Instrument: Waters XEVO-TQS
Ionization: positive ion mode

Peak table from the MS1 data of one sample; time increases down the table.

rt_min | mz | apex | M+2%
8.14 | 834.182 | 5.6e7 | -
8.14 | 788.409 | 5.5e7 | -
8.14 | 805.054 | 5.3e7 | -
8.14 | 788.473 | 5.3e7 | -
8.14 | 834.438 | 5.1e7 | -
8.14 | 848.074 | 5.1e7 | -
8.14 | 833.158 | 5.0e7 | -
8.14 | 788.665 | 4.9e7 | -
8.14 | 805.822 | 4.9e7 | -
8.14 | 832.902 | 4.8e7 | -
8.14 | 832.774 | 4.8e7 | -
8.14 | 832.838 | 4.7e7 | -
8.14 | 832.966 | 4.5e7 | -
8.17 | 806.590 | 1.3e8 | -
8.17 | 757.936 | 1.3e8 | -
8.17 | 759.345 | 1.2e8 | -
8.17 | 807.038 | 1.2e8 | -
8.17 | 807.230 | 1.2e8 | -
8.17 | 807.295 | 1.2e8 | -
8.17 | 806.910 | 1.2e8 | -
8.17 | 759.409 | 1.1e8 | -
8.17 | 782.327 | 9.4e7 | -
8.17 | 782.391 | 9.4e7 | -
8.17 | 782.199 | 9.0e7 | -
8.17 | 782.135 | 8.9e7 | -
8.17 | 759.601 | 8.7e7 | -
8.17 | 782.263 | 8.6e7 | -
8.17 | 782.456 | 8.6e7 | -
8.17 | 782.071 | 8.2e7 | -
8.17 | 782.583 | 8.0e7 | -
8.17 | 782.520 | 7.9e7 | -
8.17 | 782.712 | 7.4e7 | -
8.17 | 807.615 | 7.1e7 | -
8.17 | 782.007 | 6.8e7 | -
8.17 | 781.943 | 6.8e7 | -
8.17 | 807.807 | 6.8e7 | -
8.17 | 782.647 | 6.7e7 | -
8.17 | 783.096 | 6.6e7 | -
8.17 | 782.840 | 6.5e7 | -
8.17 | 761.265 | 6.4e7 | -
8.17 | 786.553 | 6.3e7 | -
8.17 | 807.935 | 6.3e7 | -
8.17 | 807.871 | 6.2e7 | -
8.17 | 782.776 | 6.2e7 | -
8.17 | 783.160 | 6.2e7 | -
8.17 | 782.968 | 6.2e7 | -
8.17 | 786.104 | 6.1e7 | -
8.17 | 783.032 | 6.1e7 | -
8.17 | 782.904 | 6.0e7 | -
8.17 | 784.184 | 6.0e7 | -
8.17 | 786.425 | 5.8e7 | -
8.17 | 786.169 | 5.7e7 | -
8.17 | 786.233 | 5.6e7 | -
8.17 | 786.361 | 5.6e7 | -
8.17 | 786.297 | 5.5e7 | -
8.17 | 786.489 | 5.4e7 | -
8.17 | 788.601 | 5.0e7 | -
8.17 | 834.374 | 4.9e7 | -
8.17 | 805.374 | 4.4e7 | -
8.21 | 760.049 | 1.3e8 | -
8.21 | 760.817 | 9.1e7 | -
8.21 | 761.329 | 6.8e7 | -
8.21 | 761.522 | 5.0e7 | -
8.24 | 362.023 | 1.3e8 | -
8.24 | 362.535 | 1.3e8 | -
8.24 | 362.087 | 1.2e8 | -
8.24 | 363.304 | 1.1e8 | -
8.24 | 363.368 | 9.6e7 | -
8.28 | 362.599 | 1.3e8 | -
8.28 | 362.663 | 1.2e8 | -
8.28 | 362.151 | 1.2e8 | -
8.28 | 362.407 | 1.2e8 | -
8.28 | 362.215 | 1.2e8 | -
8.28 | 362.343 | 1.1e8 | -
8.28 | 363.432 | 8.2e7 | -
8.28 | 363.496 | 7.0e7 | -
8.31 | 363.560 | 5.1e7 | -
8.38 | 832.005 | 1.3e8 | -
8.38 | 834.246 | 9.7e7 | -
8.38 | 834.310 | 8.7e7 | -
8.38 | 834.118 | 8.5e7 | -
8.41 | 788.217 | 1.3e8 | -
8.41 | 744.557 | 1.3e8 | -
8.41 | 744.172 | 1.3e8 | -
8.41 | 744.621 | 1.3e8 | -
8.41 | 744.429 | 1.3e8 | -
8.41 | 788.537 | 1.3e8 | -
8.41 | 744.300 | 1.3e8 | -
8.41 | 657.298 | 1.3e8 | -
8.41 | 657.170 | 1.3e8 | -
8.41 | 744.108 | 1.3e8 | -
8.41 | 656.146 | 1.3e8 | -
8.41 | 657.234 | 1.3e8 | -
8.41 | 788.281 | 1.3e8 | -
8.41 | 656.018 | 1.3e8 | -
8.41 | 788.345 | 1.3e8 | -
8.41 | 788.153 | 1.3e8 | -
8.41 | 744.685 | 1.3e8 | -
8.41 | 744.044 | 1.2e8 | -
8.41 | 655.954 | 1.2e8 | -
